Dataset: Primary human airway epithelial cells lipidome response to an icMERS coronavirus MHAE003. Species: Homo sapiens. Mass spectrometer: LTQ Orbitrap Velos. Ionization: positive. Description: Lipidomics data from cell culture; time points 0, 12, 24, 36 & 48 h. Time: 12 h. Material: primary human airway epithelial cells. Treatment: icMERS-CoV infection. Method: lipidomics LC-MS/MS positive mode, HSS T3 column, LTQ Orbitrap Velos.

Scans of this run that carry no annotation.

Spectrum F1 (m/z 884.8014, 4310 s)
535.7864:3 561.8093:8 587.8475:4 598.7903:2 599.7479:5 600.7826:4 601.7203:100 602.3322:5 603.1260:2 603.8712:13 613.8331:4 625.7869:3 626.8319:8 627.7521:12 628.7943:5 629.8157:2 824.9603:3 829.0302:3 853.1949:2 866.0896:12 867.1550:18 868.0757:48

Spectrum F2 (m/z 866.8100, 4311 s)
551.7069:11 552.7118:15 553.7339:15 563.7117:10 564.7341:40 565.7443:59 566.7292:78 567.7376:80 577.7123:14 578.7487:60 579.7400:73 580.7491:16 581.8178:15 591.7771:22 592.7516:78 593.7523:100 594.7671:9 595.7633:7 606.7643:17 607.7456:22 849.0886:12 850.0590:30

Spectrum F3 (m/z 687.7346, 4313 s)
165.1554:6 193.2457:4 421.6649:10 432.3848:7 477.6532:10 491.7897:11 505.7307:10 519.6758:11 533.6785:14 543.8373:3 547.7722:10 561.8623:11 571.6875:3 575.8186:8 589.8752:11 603.9528:12 617.9206:12 629.7838:5 631.8488:15 669.0598:6 669.9443:100 670.8832:4

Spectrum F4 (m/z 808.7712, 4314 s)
509.7092:2 523.9417:2 535.7078:13 537.7057:3 549.7678:9 563.8628:6 593.7625:3 605.1968:3 637.1472:2 656.0734:2 690.2201:2 704.3124:2 712.0990:3 721.8867:2 749.7157:12 771.8939:2 773.2170:6 774.1327:14 774.9830:3 776.9222:4 791.0977:100 791.9907:16

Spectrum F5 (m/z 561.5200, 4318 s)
123.1393:10 125.1421:4 135.1503:17 179.1707:4 219.2546:9 237.2828:10 289.3560:49 291.3159:4 307.3804:100 308.1120:6 473.7086:4 477.7391:3 487.6780:3 503.5250:7 505.8409:3 519.7551:3 525.7096:4 533.6609:3 542.7292:8 543.7484:72 544.7115:9

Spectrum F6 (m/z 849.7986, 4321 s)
480.5479:15 541.7874:14 549.7249:82 550.7399:100 552.8777:17 575.8197:27 576.8022:81 577.8334:23 578.7658:92 580.8571:15 581.9422:13 595.7711:13 604.8048:13 787.3082:14 790.1083:15 792.0283:14 794.0112:13 814.0037:22 815.1677:15 831.5859:37 832.2017:76 833.0322:33

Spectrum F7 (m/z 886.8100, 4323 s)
575.7333:7 587.7281:11 589.6814:11 600.8257:10 601.7563:31 602.7285:26 603.7370:34 604.7727:11 615.9064:6 627.7559:10 628.7423:30 629.7433:49 630.8473:9 827.1580:9 829.9950:15 831.0791:13 840.1489:12 841.2834:14 850.9894:12 868.2473:46 869.1782:100 870.1072:53

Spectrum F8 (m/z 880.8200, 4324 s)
524.7175:1 525.6747:2 551.7231:6 552.7559:19 553.7686:18 577.7819:23 578.7866:75 579.7828:100 580.8024:69 581.7806:67 582.5073:2 605.8105:24 606.8254:76 607.8030:95 608.6342:4 609.2680:1 634.9155:3 635.8425:5 666.0281:2 862.2327:3 863.1622:9 864.1035:26

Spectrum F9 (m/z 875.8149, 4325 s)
562.7710:8 575.8478:43 576.7524:44 577.7312:19 578.7509:19 579.7562:8 590.8370:12 601.8804:7 603.8574:22 604.8438:23 618.8317:10 690.9423:26 806.5381:9 815.1647:9 834.1677:46 840.2646:16 841.2426:12 843.8845:8 846.9753:7 857.2843:34 858.2310:100 859.1339:49

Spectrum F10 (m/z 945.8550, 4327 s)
590.6628:5 603.8198:5 606.8436:5 607.8657:9 620.1198:9 630.9342:6 631.8029:11 642.7764:7 643.8931:15 644.8353:11 645.8569:16 646.8656:11 662.9836:6 690.8917:4 885.7473:7 890.0890:5 910.1875:13 911.3229:16 927.3739:30 928.2129:61 929.1997:100 930.4435:5

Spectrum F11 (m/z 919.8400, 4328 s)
581.7872:11 592.8181:20 603.8275:17 604.8414:21 605.8546:25 616.7749:10 617.7524:15 618.8222:13 620.0087:13 620.9723:19 631.8635:16 632.8128:11 635.0046:12 646.9670:11 647.9698:15 648.9979:19 663.1389:11 664.0924:15 864.0017:100 901.2778:41 902.2505:68 903.0894:37

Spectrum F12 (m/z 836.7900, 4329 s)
447.9319:8 504.7656:9 506.1320:8 536.7756:26 537.8237:24 538.8000:9 539.8213:15 561.8704:8 562.7274:20 563.7672:28 564.7158:18 565.7799:11 622.8098:7 753.1521:9 760.7152:15 774.0748:15 777.8473:38 779.0059:9 788.0487:8 802.1807:12 818.9991:100 819.9963:32

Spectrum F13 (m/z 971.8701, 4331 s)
392.6623:5 577.8502:5 605.7899:5 619.8436:5 632.9109:6 657.8346:6 670.9433:15 671.9720:7 672.8659:6 675.1920:7 690.9486:7 911.2924:7 914.2224:8 925.4084:10 926.3824:6 927.2881:7 936.1650:12 936.9988:5 939.8282:6 953.3652:59 954.2765:100 955.2350:50

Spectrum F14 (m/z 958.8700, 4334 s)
576.7355:7 602.7234:14 603.7543:19 604.7631:28 605.7515:15 629.8737:16 630.7936:37 631.8131:31 632.7963:30 633.7842:16 656.8349:5 657.8310:39 658.8466:100 659.8221:63 660.8312:18 661.8099:8 686.8447:12 687.8724:7 923.1378:11 924.1260:12 941.1584:87 942.1359:89

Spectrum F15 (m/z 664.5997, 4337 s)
357.6759:5 369.4359:15 552.5803:11 605.0406:4 607.6405:13 608.6636:100 629.8554:11 646.0611:23 647.0000:58 647.9603:26

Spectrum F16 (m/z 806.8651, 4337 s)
466.8443:4 535.8618:3 538.6709:3 550.8388:9 577.7012:3 578.7976:4 639.0681:3 683.0508:4 730.0336:3 730.9407:8 732.0757:6 747.7120:11 751.1191:6 754.1741:15 761.8707:3 771.2015:8 772.0847:37 773.0436:5 774.9978:4 789.0404:51 790.0973:100 790.9429:4

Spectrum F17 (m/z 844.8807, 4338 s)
184.1232:5 538.8473:2 562.7825:2 587.7459:4 588.6805:10 590.7385:2 592.8074:3 601.8588:3 602.7775:5 608.8621:100 659.7963:44 771.1115:2 784.8582:3 787.0175:2 789.1294:11 792.1121:2 809.1766:4 810.1895:9 812.2576:2 813.1456:3 827.0574:48 828.0758:32

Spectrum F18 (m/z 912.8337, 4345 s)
561.7083:14 563.7246:13 587.7671:4 589.7704:12 603.7409:3 613.6621:7 615.8293:8 626.7200:5 627.7264:9 628.7232:7 629.7830:23 641.8334:3 653.8677:4 654.8048:3 655.8336:8 854.1354:4 855.2461:3 856.0790:3 894.2488:19 895.3053:34 896.0863:100 896.9395:3

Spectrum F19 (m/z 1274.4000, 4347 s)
324.3638:3 325.3619:2 352.3919:2 353.3966:1 619.6859:3 636.6997:49 637.7036:100 638.7067:48 1264.4220:1 1268.2095:3

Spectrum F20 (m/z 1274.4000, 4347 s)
636.9891:56 637.9453:100 638.9406:48 639.7292:2

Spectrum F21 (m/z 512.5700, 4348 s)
112.9120:2 113.9971:3 340.3843:5 356.3873:22 357.3911:96 358.3940:100 374.0522:2 437.1707:2 453.9747:2 471.7939:2 496.9624:2

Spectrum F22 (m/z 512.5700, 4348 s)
340.8560:3 341.6804:4 359.3159:100 360.0180:22 367.7550:3 408.2462:2 423.6622:3 424.7225:4 425.6714:4 441.4435:2 442.8110:3 452.6549:5 454.3584:4 455.4965:3 462.0615:3 467.4127:3 469.5401:2 470.5415:4 478.6959:3 494.0140:8 494.7874:38 495.7448:30

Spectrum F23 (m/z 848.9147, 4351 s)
548.8904:5 549.7286:51 551.7987:8 563.8385:5 565.8140:7 575.7047:27 577.7955:31 578.8969:5 589.8175:5 591.9080:13 592.8702:7 603.8610:10 772.9606:4 774.0311:7 789.2202:5 791.0067:10 796.1803:7 813.0812:9 814.2257:67 831.0361:60 832.0546:100 839.6908:4

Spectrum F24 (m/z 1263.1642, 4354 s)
561.8070:11 582.9957:8 650.8997:10 652.7640:37 702.8962:35 714.8950:9 895.0809:8 899.1095:8 980.6094:8 1009.0244:7 1093.9878:13 1161.3838:9 1188.9779:9 1203.6141:12 1205.3350:12 1207.1846:9 1218.5765:7 1219.5688:10 1233.2764:20 1245.4122:100 1246.2522:14 1255.5011:10

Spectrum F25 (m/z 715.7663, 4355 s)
193.2458:7 421.7414:6 463.6629:9 477.7566:7 491.7072:4 505.6848:7 519.8275:8 533.8434:6 547.8066:8 561.8014:8 575.9482:6 589.9033:10 603.8748:10 617.8789:6 631.9797:11 646.0399:7 655.5544:5 657.8483:4 660.0269:6 697.0613:11 698.0295:100 699.0165:6

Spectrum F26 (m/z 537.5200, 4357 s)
155.9036:5 165.2073:4 224.8164:5 281.3196:100 282.3058:38 406.6777:10 477.5347:5 478.9056:8 504.3445:21 519.1760:13 520.1935:94 521.0497:12

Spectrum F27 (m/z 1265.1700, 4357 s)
532.6027:20 541.6220:13 561.7905:55 610.7278:15 638.7521:28 652.7305:93 663.5670:12 678.8261:98 680.8710:100 702.7518:16 703.9925:24 715.7587:18 924.3191:19 995.0148:25 1001.0984:15 1025.2244:17 1045.7771:16 1124.9523:37 1181.4633:14 1207.7805:13 1226.0363:12 1247.2825:88

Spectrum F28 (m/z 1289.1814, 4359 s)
429.7193:15 451.3827:28 515.9077:18 587.8071:64 604.8024:32 702.9114:51 725.3557:18 729.0553:44 817.6678:14 927.2833:15 951.4213:23 954.3086:16 1049.3787:15 1060.1426:25 1080.6344:19 1126.2872:22 1145.6719:36 1152.5292:27 1217.2014:35 1229.4667:33 1231.5044:15 1271.3740:100

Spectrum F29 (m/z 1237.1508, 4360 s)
478.3176:9 636.8846:13 650.8881:18 652.8867:11 658.8224:11 723.3257:9 882.2970:17 931.2986:15 967.5507:20 997.3291:16 1027.1544:9 1116.4415:8 1149.5370:13 1163.7750:15 1177.5813:38 1191.5873:12 1204.4144:12 1207.9282:12 1218.5803:15 1219.6432:100 1220.5668:14 1229.1998:11

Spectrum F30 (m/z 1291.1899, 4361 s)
262.8352:33 571.0541:26 588.8651:26 641.9210:32 652.8339:81 678.9755:58 681.0469:72 703.0532:98 715.0988:28 729.9132:25 741.9895:31 742.9017:34 953.2122:38 1025.3396:61 1040.4266:26 1190.3994:26 1233.6229:39 1249.8105:30 1256.5184:37 1273.7021:100 1274.7278:25 1276.1902:41

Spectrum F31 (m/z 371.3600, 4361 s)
135.1141:22 149.1311:32 150.1858:31 161.1928:23 162.1379:39 163.1648:38 176.2140:40 202.2317:23 203.2162:31 205.2544:32 206.2017:22 216.2254:41 217.2725:26 218.2569:21 219.2340:22 230.2845:38 244.3007:100 245.2841:66 248.3094:30 258.3230:49 287.3369:23 329.1306:45

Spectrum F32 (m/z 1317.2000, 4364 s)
437.7052:31 610.9001:25 616.9897:62 627.7139:23 648.0481:24 704.9526:31 707.0718:52 714.8578:26 730.9943:34 768.9731:32 784.8993:37 979.3143:26 1049.4214:39 1080.5266:32 1202.2449:23 1257.3676:28 1268.8694:26 1271.5493:25 1273.4047:32 1299.0328:91 1299.7487:100 1308.1023:29

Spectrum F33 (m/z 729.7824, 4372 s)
390.4516:19 391.4403:16 421.6913:7 435.5016:8 477.6642:8 491.7473:8 505.7015:8 519.7388:7 533.6671:8 547.7903:11 561.8245:9 575.9066:7 589.9075:10 603.8837:10 617.9586:9 631.9203:10 645.8860:9 659.9177:13 671.9686:7 674.0472:12 711.0090:8 712.0087:100

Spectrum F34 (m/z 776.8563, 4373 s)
195.1279:1 452.7530:1 520.7681:1 591.7551:1 718.8810:2 721.1514:1 732.8895:2 733.7727:4 741.2413:2 742.0670:1 758.3157:12 759.3121:43 760.0526:100

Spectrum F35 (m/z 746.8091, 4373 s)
95.0854:4 97.1009:4 106.9195:2 109.1010:4 111.1166:4 123.1165:4 125.1319:2 133.0857:2 137.1316:3 151.1471:2 184.0727:97 200.2012:2 205.0275:1 284.2908:3 338.3750:2 340.3560:6 564.6396:3 605.5476:7 621.2598:2 728.7815:3 729.7819:2 746.8093:100

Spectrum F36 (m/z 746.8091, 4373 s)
184.1016:27 533.8079:2 547.5757:3 564.8454:43 605.1065:5 605.7668:74 618.8622:2 649.0121:3 671.0304:2 686.9427:5 687.9250:3 688.9965:5 690.9767:5 703.2230:3 704.8304:3 711.0120:6 712.0580:11 718.9930:3 728.0885:11 728.9669:92 729.9805:100 730.9135:3

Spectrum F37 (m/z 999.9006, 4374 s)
377.6834:6 563.8511:6 651.7955:7 676.9770:6 701.1346:6 747.8350:10 798.2751:6 922.4052:6 937.4043:6 939.4817:12 940.2715:19 941.4246:13 943.4895:5 944.2542:16 953.3843:59 954.1710:6 964.3384:19 965.3662:6 981.7760:56 982.4635:100 983.2596:22 984.1686:29

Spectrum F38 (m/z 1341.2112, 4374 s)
684.9212:5 710.7592:11 736.9460:75 737.9133:81 738.9858:63 739.8840:7 754.0782:7 755.0021:11 764.9807:100 766.0484:11 767.1833:6 780.0496:5 780.9817:13 792.9478:7 808.0876:5 973.1681:5 1149.5267:6 1270.5758:6 1280.7622:6 1305.5074:5 1323.0409:7 1323.7087:17

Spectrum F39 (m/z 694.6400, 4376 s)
282.3148:22 338.3764:16 339.3820:14 352.3912:16 353.3964:20 356.3871:98 357.3906:100 358.3929:15 517.4052:4 618.7707:5 638.6762:6 675.7484:12

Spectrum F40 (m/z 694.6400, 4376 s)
590.9350:10 607.6529:10 620.7471:10 634.1617:10 636.8367:15 638.9521:17 661.9269:12 662.9846:11 675.9931:100 676.9473:97 677.8604:64

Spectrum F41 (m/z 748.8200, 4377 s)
380.4382:15 607.8941:7 688.8114:6 691.0579:6 730.4174:7 731.0924:100 732.0435:64

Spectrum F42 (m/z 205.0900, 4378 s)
81.1102:2 95.0934:7 104.0381:10 111.1136:5 113.0380:4 119.9263:2 131.0103:2 137.1711:6 138.1094:4 145.8781:4 149.0283:100 149.8167:6 159.1867:10 161.1933:9 163.2058:33 164.1769:7 177.2262:21 187.2401:34 188.2365:16

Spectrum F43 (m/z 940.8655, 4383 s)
589.8226:21 615.8241:6 632.0137:6 657.8423:26 660.0455:6 681.8564:5 683.8943:8 856.2296:7 880.2902:6 881.2455:8 882.2599:28 883.2349:25 884.2731:7 885.2339:7 898.2988:7 899.3971:6 905.2799:7 908.3184:5 909.2356:12 922.2733:67 923.2849:100 924.1755:74

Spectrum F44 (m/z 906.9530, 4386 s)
521.7206:39 549.7549:16 551.7745:10 577.7310:24 579.8733:14 605.8201:100 606.8838:10 607.9410:67 633.8679:54 635.8790:72 661.8876:30 663.9657:26 819.1608:11 824.3339:14 842.2849:14 854.2240:12 856.2786:10 858.2244:9 872.3116:15 888.3398:18 889.2241:50 890.1139:39

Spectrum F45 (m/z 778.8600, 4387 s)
97.1010:42 171.1122:62 177.8127:20 206.0244:19 280.0049:19 338.3734:22 356.3869:100 371.3718:34 514.6190:17 591.4090:22 617.2833:18 763.2238:21

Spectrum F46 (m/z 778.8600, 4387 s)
155.0878:1 372.4563:4 456.7955:1 564.8197:1 578.8586:2 624.9114:1 654.8251:2 673.9969:1 680.9825:1 682.0704:1 719.2520:2 721.0413:2 735.0900:2 735.8105:1 742.8403:2 743.8156:20 759.4576:2 760.2469:7 761.1182:33 762.0258:100 762.8298:2

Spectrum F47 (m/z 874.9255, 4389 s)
519.7460:2 563.7678:2 564.7518:4 575.7423:9 577.7283:4 590.8644:2 591.7870:3 592.7485:3 601.7343:3 603.6851:4 606.9014:2 617.8868:2 618.8304:5 637.9935:2 639.0241:6 689.9222:7 801.1707:4 822.1609:10 840.1163:100 841.3109:2 857.0709:25 858.1221:32

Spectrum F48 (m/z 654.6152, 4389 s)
95.8538:41 185.0397:43 226.0054:43 311.2928:100 328.6796:42 444.4557:42 477.8327:48 601.2643:44 632.4392:59 635.7140:80

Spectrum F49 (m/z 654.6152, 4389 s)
156.1195:5 370.7852:8 398.4713:6 494.7489:6 523.9885:6 551.5417:5 552.6701:6 554.4117:7 563.5429:5 576.7200:6 594.6783:18 596.6609:27 610.6826:15 611.7905:11 618.9747:13 619.8039:14 624.8352:11 635.9929:53 636.8458:100 637.7943:49 644.9982:5 645.8214:9

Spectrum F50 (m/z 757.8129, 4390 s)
281.2273:7 449.6938:7 463.7312:7 491.6984:6 503.2054:6 505.7259:11 519.7125:8 547.8504:10 561.7776:12 575.8796:8 589.9120:10 603.8826:10 613.8924:6 617.9348:7 631.8603:9 645.9863:8 659.8955:8 673.9288:14 687.9192:9 702.0983:7 739.9977:100 740.8724:6

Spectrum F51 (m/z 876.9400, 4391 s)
575.6505:6 576.7820:6 577.6973:54 578.8246:2 579.8057:3 591.9115:2 603.6668:30 605.7457:6 607.8967:2 608.7797:2 620.8695:6 816.4521:3 817.2323:3 824.1919:11 840.1937:3 841.1876:5 842.1323:100 843.1483:2 858.2871:3 859.2151:26 860.1216:78 861.1083:2

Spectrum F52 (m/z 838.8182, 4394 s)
537.7545:20 551.7997:26 565.7990:50 579.8110:13 593.7859:4 612.1602:4 699.0688:5 713.2117:4 751.5011:3 755.5092:3 761.7546:58 762.7019:4 779.8864:18 781.0043:5 782.3668:4 783.0177:12 791.8507:100 794.9280:8 803.1804:5 817.9719:3 821.0762:81 821.9146:19

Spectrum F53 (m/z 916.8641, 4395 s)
561.7830:7 563.8083:24 589.8636:11 591.9300:20 594.9951:16 615.8204:6 617.8189:32 630.8183:7 631.9146:6 643.8967:14 645.9131:7 657.8591:5 658.9312:6 659.9581:14 661.0101:7 856.7113:5 857.4744:8 881.0994:17 882.2732:16 898.4330:34 899.2905:83 900.2106:100

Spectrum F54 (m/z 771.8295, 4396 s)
449.6855:8 477.5746:11 491.7816:8 505.7964:8 533.7814:9 547.8074:9 561.7466:12 575.8899:9 589.8282:11 603.8171:12 617.8605:10 630.8540:13 631.8992:12 645.9858:9 659.9801:10 673.9612:12 688.0695:10 701.9348:12 713.9144:6 716.0044:10 753.1262:7 754.0659:100

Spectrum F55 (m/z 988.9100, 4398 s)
575.7124:4 576.7880:7 603.7731:24 604.7516:44 605.7559:15 631.7833:7 632.7892:13 633.8213:4 659.8701:8 660.8472:17 661.8485:8 687.0522:3 687.8879:38 688.8805:100 689.8550:37 714.9025:3 715.8951:5 716.8926:11 717.9229:4 970.5872:4 971.2330:39 972.1755:21

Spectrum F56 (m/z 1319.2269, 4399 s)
639.1090:35 708.8288:30 714.9447:16 730.2247:14 734.8282:30 742.9747:17 758.7694:20 1079.0931:15 1200.6162:14 1256.7878:17 1257.8746:19 1261.6088:25 1271.7817:14 1273.7092:26 1276.9222:18 1283.5789:24 1286.1315:29 1300.8698:33 1301.8047:100 1302.7218:17 1304.5870:15 1310.1733:19

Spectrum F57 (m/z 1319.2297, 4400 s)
590.1165:11 649.3523:11 664.9191:10 692.7933:10 716.0858:8 734.9775:100 736.9076:86 738.9945:7 797.3857:6 904.5693:10 912.6704:7 992.8844:10 999.1790:11 1010.2731:9 1099.8557:8 1102.7894:9 1213.7931:8 1220.3740:10 1242.4086:8 1277.4236:16 1286.7416:9 1303.8157:34

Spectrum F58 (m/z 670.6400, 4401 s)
400.4642:10 414.2573:38 415.3515:13 418.0706:8 458.5093:11 474.8191:9 482.6765:27 541.0087:9 545.6440:11 552.9229:30 553.9328:100 572.5402:12 607.9152:12 610.6570:17 611.5093:13 612.6181:18 635.0162:11 641.5756:10 650.1110:8 651.9552:28 652.9313:94 653.7214:48

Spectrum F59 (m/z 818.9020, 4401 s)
268.2996:2 282.3154:1 296.3308:5 324.3621:2 352.3932:1 506.5654:10 507.5685:3 510.5610:1 520.5813:1 534.5971:13 535.5999:4 538.5906:1 548.6126:2 562.6285:33 563.6312:11 566.6233:3 567.6260:1 590.6596:10 591.6630:4 800.8950:15 801.8977:8 818.9042:100

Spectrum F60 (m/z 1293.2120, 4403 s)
576.7958:17 582.7950:28 605.6301:32 677.6151:17 680.8769:73 694.8829:25 706.8861:26 708.8942:58 743.0756:23 829.7592:17 860.3561:17 1040.2781:27 1082.1638:17 1085.4132:23 1180.4244:19 1193.6243:17 1217.3992:25 1234.5599:19 1235.9210:26 1257.9642:18 1274.6703:46 1275.7036:100

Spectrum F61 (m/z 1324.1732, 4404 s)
138.0439:5 144.0808:5 152.1339:5 199.0231:5 361.8771:5 363.7529:5 416.1331:5 427.1330:6 574.9362:6 736.6330:15 737.6360:32 738.6465:12 764.6653:100 771.3952:5 785.8740:6 1084.9287:5 1184.3381:5 1191.7430:5 1233.5376:6

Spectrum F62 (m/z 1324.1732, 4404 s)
722.8945:3 724.1257:1 736.9527:15 738.0064:25 738.8699:19 740.1053:1 764.2598:6 764.9336:100 765.6510:3 766.8146:4 793.0638:3 803.3120:1 845.0291:2 1071.3768:2 1253.4497:2 1264.6619:4 1276.6465:1 1288.6768:1 1295.1957:3 1306.7024:2 1307.6382:8 1308.6477:2

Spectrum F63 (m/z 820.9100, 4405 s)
506.9073:5 507.9245:8 534.9328:5 535.9324:9 562.9911:13 563.9738:29 592.0226:10 802.3346:100 803.3130:9
